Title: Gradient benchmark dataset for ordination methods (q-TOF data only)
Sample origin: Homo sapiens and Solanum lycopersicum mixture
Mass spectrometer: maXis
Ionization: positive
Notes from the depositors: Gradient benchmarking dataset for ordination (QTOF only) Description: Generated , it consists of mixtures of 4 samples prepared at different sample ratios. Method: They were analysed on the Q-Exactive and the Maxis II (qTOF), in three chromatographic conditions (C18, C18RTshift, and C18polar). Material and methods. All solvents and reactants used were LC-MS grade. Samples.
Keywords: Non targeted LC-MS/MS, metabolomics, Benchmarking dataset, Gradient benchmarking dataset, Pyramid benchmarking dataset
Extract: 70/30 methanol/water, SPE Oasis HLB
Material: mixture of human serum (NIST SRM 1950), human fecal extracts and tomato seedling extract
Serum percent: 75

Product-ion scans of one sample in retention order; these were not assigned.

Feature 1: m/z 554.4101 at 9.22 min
mz,intensity
97.101,53
109.102,48
111.116,66
130.999,153
135.117,68
149.012,126
167.022,81
179.012,45
191.023,83
198.118,57
223.049,254
244.152,140
265.251,64
266.248,73
321.210,300
322.210,101
339.220,999
339.293,163
340.226,233
341.229,59
357.231,128
376.277,190
376.777,92
395.247,177
396.255,55
413.260,71
414.262,59
455.264,68

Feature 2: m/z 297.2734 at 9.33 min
mz,intensity
81.068,144
91.052,279
93.068,470
95.085,361
97.064,261
97.099,271
105.070,171
107.085,871
109.102,293
110.099,72
111.080,137
111.115,233
115.072,106
121.099,999
123.116,260
125.095,133
135.117,905
136.120,176
139.109,191
149.131,441
150.136,86
163.145,155
167.142,83
177.163,213
191.180,168
247.241,348
248.252,113
265.252,144

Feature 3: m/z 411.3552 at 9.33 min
mz,intensity
95.083,327
105.068,441
107.084,652
109.100,999
119.084,624
121.099,724
123.115,359
133.100,704
135.115,808
147.115,764
149.131,415
159.115,341
161.132,734
163.149,402
173.134,229
175.147,898
177.163,515
187.144,320
189.162,928
191.178,681
201.161,554
203.179,569
215.179,408
217.195,319
229.193,454
243.208,430
257.225,272
411.359,232

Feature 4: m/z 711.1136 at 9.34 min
mz,intensity
79.053,265
132.098,255
189.094,381
245.013,288
252.103,262
309.122,314
329.162,714
330.188,388
332.171,284
333.159,423
353.181,268
363.155,275
374.196,391
375.193,281
403.285,999

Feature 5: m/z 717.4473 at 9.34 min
mz,intensity
195.069,73
199.024,51
223.063,47
241.037,50
269.033,56
283.049,85
297.066,42
335.159,44
337.166,66
339.110,70
349.203,55
375.199,75
377.197,53
403.281,999
404.287,237
405.290,47
435.204,47
437.217,187
438.223,56
439.221,58

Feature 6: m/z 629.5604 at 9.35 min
mz,intensity
95.082,59
109.099,68
111.117,84
121.101,120
125.095,63
125.132,42
135.115,169
137.128,48
139.110,99
149.131,187
153.128,76
163.149,115
165.164,73
167.144,59
177.164,107
181.159,71
191.177,81
195.173,43
199.168,60
205.193,54
209.188,61
213.185,42
247.241,831
248.243,203
265.252,999
266.255,199
297.277,959
298.282,287

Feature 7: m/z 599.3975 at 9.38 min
mz,intensity
95.083,129
109.099,133
181.051,149
183.030,210
187.026,116
195.031,135
195.067,159
197.048,113
199.028,123
209.047,150
209.083,112
223.063,128
237.080,117
269.033,183
283.047,171
285.256,112
303.268,519
321.278,999
322.281,263
335.188,157
339.110,121
349.202,139
374.202,137
375.198,303
395.209,211
437.219,503
438.223,247
439.216,243

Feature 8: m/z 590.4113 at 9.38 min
mz,intensity
98.975,68
116.984,56
133.103,48
134.994,49
135.117,59
177.007,58
189.119,145
198.129,62
201.007,78
210.126,899
211.130,63
219.017,106
219.132,270
220.020,44
303.269,51
321.280,323
322.283,95
335.222,143
359.226,999
360.227,283
363.217,69
377.236,517
378.234,138
400.275,288
400.775,178
401.234,368
402.239,136
419.245,212

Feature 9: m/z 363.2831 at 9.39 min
mz,intensity
91.052,320
93.068,204
95.084,296
105.069,529
107.085,470
109.100,212
117.070,502
119.084,438
121.064,111
121.100,999
122.103,168
129.067,102
130.075,131
131.084,874
133.099,388
135.079,100
135.116,355
137.093,121
145.099,848
149.132,179
159.116,465
161.131,131
173.131,528
187.146,192
247.241,385
248.248,213
285.256,628
303.264,272

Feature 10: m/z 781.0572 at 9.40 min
mz,intensity
210.127,58
400.273,162
400.775,84
403.281,999
404.284,146

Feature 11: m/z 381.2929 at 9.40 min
mz,intensity
81.069,164
91.053,223
93.068,331
95.085,601
105.068,351
107.084,461
109.100,468
113.058,359
117.067,191
119.084,450
121.099,999
123.080,245
131.084,416
133.100,368
135.080,183
135.114,387
137.095,157
145.100,689
147.115,166
149.131,248
159.117,345
173.130,350
175.146,175
187.148,213
247.243,209
285.259,664
303.268,322
321.278,287

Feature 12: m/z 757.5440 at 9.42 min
mz,intensity
377.264,259
378.272,43
403.281,999
404.285,242
405.289,49

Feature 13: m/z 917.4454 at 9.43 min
mz,intensity
252.934,56
303.267,79
359.189,75
359.221,114
361.186,60
377.229,107
378.233,67
401.235,117
403.279,128
404.284,59
417.140,209
419.248,193
435.112,69
437.213,99
438.215,69
449.128,264
450.136,73
453.148,51
474.165,53
493.102,58
501.162,196
502.151,95
503.145,51
515.142,135
519.171,999
520.179,360
521.178,95
537.183,57

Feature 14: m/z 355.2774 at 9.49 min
mz,intensity
95.045,354
113.058,999
114.062,149
277.253,441
278.256,46
295.265,132

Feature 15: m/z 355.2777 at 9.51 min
mz,intensity
95.048,394
113.058,999
114.061,68
277.252,351
278.254,90
295.264,170

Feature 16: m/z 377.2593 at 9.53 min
mz,intensity
79.050,48
95.047,222
95.078,62
105.068,79
109.098,81
113.058,999
114.060,119
125.023,216
133.101,110
145.099,64
147.117,88
151.109,60
157.005,44
189.161,69
205.082,45
205.199,45
213.082,46
225.161,53
257.233,45
277.252,55
295.263,336
317.243,64
351.212,86
352.201,69
352.229,53
369.228,47
370.233,66
375.224,55

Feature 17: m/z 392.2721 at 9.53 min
mz,intensity
108.042,138
110.059,96
136.038,999
137.041,64
154.048,101
239.236,48
348.290,43
374.268,162

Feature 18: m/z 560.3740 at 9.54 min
mz,intensity
95.040,106
105.073,87
113.060,419
118.961,63
169.012,86
171.033,82
173.007,84
181.051,150
181.081,66
183.031,235
185.025,71
187.024,143
189.022,63
197.048,306
199.043,90
203.036,66
209.083,190
211.071,65
213.058,69
214.059,65
215.060,66
277.253,999
278.253,206
295.263,347
309.167,64
381.190,81
411.209,104
429.199,74

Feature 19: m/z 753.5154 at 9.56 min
mz,intensity
125.020,48
377.266,999
378.270,249
399.250,677
400.253,175
403.279,52

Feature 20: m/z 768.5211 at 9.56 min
mz,intensity
125.020,46
136.038,136
184.076,78
223.091,53
374.268,94
375.274,52
377.265,451
378.265,117
392.279,999
393.285,289
395.276,109
399.247,110

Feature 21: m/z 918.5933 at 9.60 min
mz,intensity
227.145,106
319.238,72
337.255,355
357.281,65
490.240,49
490.295,999
491.299,371
492.314,67
508.306,208
509.309,42
526.314,140
527.321,45
846.567,63
864.590,58
901.595,44

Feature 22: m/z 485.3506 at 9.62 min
mz,intensity
123.037,500
147.115,713
189.165,694
201.170,532
203.180,901
205.051,500
295.112,500
409.344,999
483.359,791

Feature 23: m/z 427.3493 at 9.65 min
mz,intensity
95.085,40
135.078,44
137.096,117
149.093,122
163.113,106
165.090,999
166.095,101
173.130,42
175.112,67
177.091,163
177.125,58
189.088,59
189.123,46
191.107,146
203.106,96
203.143,50
205.122,248
219.134,63
231.137,45

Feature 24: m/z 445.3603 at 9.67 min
mz,intensity
137.095,68
149.094,174
151.075,80
163.109,134
165.091,999
166.095,135
175.113,48
177.090,292
187.109,43
189.089,81
191.106,183
199.113,47
203.105,147
205.122,247
217.123,125
219.141,73
231.139,60
233.150,64
427.358,57

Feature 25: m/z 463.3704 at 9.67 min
mz,intensity
149.095,129
163.110,115
165.090,999
166.094,111
177.090,181
189.089,50
189.127,56
191.106,157
203.106,155
203.141,52
205.121,286
219.136,95
231.138,82
233.150,42
345.281,52
427.358,98

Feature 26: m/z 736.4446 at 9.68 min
mz,intensity
162.021,192
165.091,625
166.095,122
179.047,648
184.069,84
233.059,286
245.050,41
291.067,59
308.091,999
309.100,66
310.081,48
428.363,69
605.411,42

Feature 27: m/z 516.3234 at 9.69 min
mz,intensity
132.043,153
134.059,404
160.037,699
161.043,55
178.049,999
179.055,88
196.060,247
238.070,537
239.069,60
257.263,44

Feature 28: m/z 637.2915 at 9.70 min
mz,intensity
147.113,85
177.051,94
189.166,42
239.050,59
337.026,403
393.088,448
394.085,78
469.114,59
525.177,412
526.184,104
527.188,54
581.241,999
582.246,346
583.248,66
584.247,45

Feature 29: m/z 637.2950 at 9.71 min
mz,intensity
147.115,137
239.046,100
337.024,577
338.026,44
393.085,526
394.091,123
469.116,126
525.178,534
526.182,168
581.243,999
582.246,340
637.303,242

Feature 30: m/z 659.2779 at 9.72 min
mz,intensity
193.080,35
297.133,39
301.144,34
381.297,74
583.238,35
659.286,999

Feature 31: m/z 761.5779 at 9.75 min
mz,intensity
184.071,491
185.076,57
335.249,40
381.299,340
382.302,192
403.282,999
404.285,225
405.289,82
446.290,43

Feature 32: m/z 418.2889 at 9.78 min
mz,intensity
83.084,59
95.083,75
109.097,102
121.102,82
134.023,107
136.038,999
152.034,428
154.049,240
180.030,81
204.061,119
205.070,63
218.078,112
222.072,95
232.096,154
233.099,63
236.092,74
246.119,70
250.106,202
264.118,79
265.253,60
278.138,56
288.156,56
289.164,56
292.151,72
320.177,69
331.205,67
400.284,186
401.291,55

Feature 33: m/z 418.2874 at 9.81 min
mz,intensity
95.085,56
97.099,50
107.084,47
108.043,132
110.059,51
134.023,61
136.038,999
137.042,60
138.055,49
149.132,62
152.033,336
154.049,170
180.026,96
204.064,116
218.081,158
222.075,62
232.096,159
236.091,71
246.111,105
250.110,72
260.129,68
264.122,55
278.141,41
306.174,57
400.284,110
418.293,166

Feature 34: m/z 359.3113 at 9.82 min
mz,intensity
79.053,83
81.069,221
82.072,52
93.068,114
95.047,62
95.083,999
96.086,119
97.098,80
109.100,450
110.061,49
111.117,66
123.116,250
124.122,92
137.129,130
138.134,50
179.181,60
280.268,53
281.281,89
357.264,58

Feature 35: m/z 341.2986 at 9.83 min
mz,intensity
79.054,72
81.067,159
82.070,49
95.083,999
96.087,103
109.098,398
110.101,90
123.116,148
151.144,61
281.283,129

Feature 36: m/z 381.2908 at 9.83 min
mz,intensity
72.014,44
81.069,53
95.047,508
95.082,45
98.974,54
105.070,75
107.086,56
109.099,98
113.059,999
114.049,73
121.103,124
123.077,55
123.115,43
134.997,78
135.114,86
221.193,57
225.178,57
239.203,151
285.258,83
303.268,84
304.273,55
321.279,62

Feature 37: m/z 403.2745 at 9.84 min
mz,intensity
95.049,83
113.058,118
115.964,68
117.072,38
117.963,68
120.080,32
125.019,55
149.986,31
271.932,41
311.956,54
403.281,999

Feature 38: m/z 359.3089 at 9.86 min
mz,intensity
81.066,47
83.083,46
93.068,79
95.084,999
96.088,130
97.100,95
105.067,40
109.099,692
111.115,76
123.115,261
137.131,75
281.283,73

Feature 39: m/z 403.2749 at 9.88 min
mz,intensity
81.069,41
86.092,43
91.053,40
95.046,73
113.059,303
115.964,201
117.956,88
125.017,130
130.064,55
133.973,51
137.058,999
138.063,115
148.963,56
149.094,49
151.985,55
163.073,172
164.081,50
173.025,47
177.091,433
191.105,178
197.076,66
200.016,46
247.934,51
331.950,62
377.239,43

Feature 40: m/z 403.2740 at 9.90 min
mz,intensity
109.062,41
137.058,999
138.061,104
163.074,91
177.090,312
191.105,121
403.280,190

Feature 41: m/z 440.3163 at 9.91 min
mz,intensity
108.055,64
123.075,92
137.057,88
141.958,65
142.977,71
151.078,71
158.033,999
159.035,89
160.046,165
180.983,70
191.002,165
192.068,64
199.072,72
200.074,67
201.019,76
203.017,63
207.097,63
209.064,81
223.095,88
295.152,97
305.280,989
306.286,75
307.287,71
351.178,97
369.186,66
422.228,66
438.206,123

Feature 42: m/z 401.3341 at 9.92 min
mz,intensity
109.063,41
137.058,999
138.061,91
151.075,42
163.074,107
177.090,338
178.093,43
191.106,111

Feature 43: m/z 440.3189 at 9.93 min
mz,intensity
97.100,43
109.100,62
118.979,62
123.074,41
135.966,52
158.033,999
159.042,46
160.049,114
175.006,65
176.982,52
183.049,60
189.017,59
190.997,53
196.961,44
199.070,102
209.083,52
213.046,44
213.084,60
282.112,41
305.283,572
306.282,104
316.159,42
335.243,42
339.217,47
381.156,53
422.311,55
438.201,77

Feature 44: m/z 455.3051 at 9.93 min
mz,intensity
144.099,44
173.020,999
174.025,146
175.030,63
189.003,43
437.304,56

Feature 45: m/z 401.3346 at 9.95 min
mz,intensity
109.063,81
137.059,999
138.062,79
163.075,124
177.090,326
191.107,110

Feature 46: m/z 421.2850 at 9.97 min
mz,intensity
108.044,379
109.101,94
121.100,129
134.021,150
136.039,999
137.044,247
138.062,70
152.034,240
153.039,172
154.046,93
177.090,117
180.028,86
180.178,74
204.065,157
218.083,195
232.099,122
233.100,88
260.128,91
295.202,72
313.206,288
316.192,77
331.213,260
400.284,75
400.335,80
401.292,84
401.339,133
419.299,259
421.291,425

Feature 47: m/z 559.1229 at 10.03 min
mz,intensity
224.067,871
225.051,999
226.050,772
227.043,696
269.009,379
282.046,402
283.046,492
285.008,781
287.000,559
288.011,615
299.061,639
301.055,578
312.037,421
326.020,384
355.070,767
357.067,672
358.060,412
421.300,464
461.239,421
471.408,431
557.417,450

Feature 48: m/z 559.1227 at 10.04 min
mz,intensity
223.061,36
225.056,33
226.047,35
227.043,40
267.003,10
284.054,10
285.024,21
286.014,17
287.013,52
288.025,12
295.146,10
299.062,22
300.062,23
301.060,43
302.063,49
344.994,10
355.069,21
356.072,28
357.066,47
358.064,35
359.049,16
373.110,10
421.301,10
559.130,999

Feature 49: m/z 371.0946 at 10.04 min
mz,intensity
149.044,148
150.047,45
151.021,40
167.054,80
169.035,84
267.001,521
267.996,88
268.980,401
269.980,84
270.974,55
281.051,126
283.031,160
285.009,999
286.010,238
287.008,226
288.011,42
299.060,349
300.062,91
301.057,93
303.020,104

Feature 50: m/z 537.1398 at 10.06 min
mz,intensity
149.042,51
167.051,48
207.033,70
223.063,598
224.065,137
225.043,736
226.042,144
227.036,66
266.999,253
267.999,69
268.983,43
281.051,105
282.052,54
285.010,999
286.009,279
287.005,113
299.061,659
300.062,207
301.058,99
303.020,82
355.069,843
356.070,255
357.066,132
371.096,70

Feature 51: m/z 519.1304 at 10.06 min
mz,intensity
135.117,43
147.065,123
149.043,241
167.056,300
168.054,49
184.079,57
221.087,80
223.061,41
225.046,132
239.091,139
265.017,65
281.048,194
282.051,54
283.032,119
284.042,90
299.061,999
300.060,247
301.063,115
326.963,154
341.018,53
344.977,372
345.969,72
359.025,129
360.025,49
415.034,64
416.028,50
516.394,45
